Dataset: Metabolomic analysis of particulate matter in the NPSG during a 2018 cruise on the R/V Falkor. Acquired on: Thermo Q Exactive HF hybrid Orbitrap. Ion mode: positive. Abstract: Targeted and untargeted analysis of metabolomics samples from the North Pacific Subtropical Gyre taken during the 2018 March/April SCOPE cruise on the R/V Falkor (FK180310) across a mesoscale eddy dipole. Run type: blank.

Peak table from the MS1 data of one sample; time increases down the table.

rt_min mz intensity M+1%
1.38 338.181 4.9e4 -
1.38 240.123 4.2e4 -
1.38 311.148 3.9e4 -
1.39 129.066 5.1e4 -
1.39 126.091 4.6e4 -
1.39 322.222 4.0e4 -
1.44 121.966 5.9e4 -
1.44 394.207 5.1e4 -
1.44 188.092 4.4e4 -
1.44 448.254 4.3e4 -
1.44 325.164 4.2e4 -
1.44 110.068 4.1e4 -
1.45 274.274 8.1e4 -
1.45 244.118 4.9e4 -
1.45 105.074 4.6e4 -
1.45 138.103 4.1e4 -
1.45 142.123 3.5e4 -
1.47 115.123 5.5e4 -
1.47 142.086 4.7e4 -
1.47 226.144 4.1e4 -
1.50 96.045 4.3e4 -
1.52 184.097 3.8e4 -
1.55 143.067 5.0e4 -
1.55 105.045 4.5e4 -
1.56 231.159 1.8e5 -
1.56 279.158 1.6e5 -
1.56 129.055 5.0e4 -
1.56 212.136 4.1e4 -
1.58 102.034 4.5e4 -
1.58 329.196 4.2e4 -
1.58 292.212 4.2e4 -
1.58 128.107 3.8e4 -
1.58 362.181 3.7e4 -
1.59 177.055 1.3e5 -
1.59 375.286 5.1e4 -
1.61 223.097 1.5e5 -
1.61 309.169 5.7e4 -
1.61 165.071 5.4e4 -
1.62 378.309 1.8e5 29
1.62 197.154 1.3e5 -
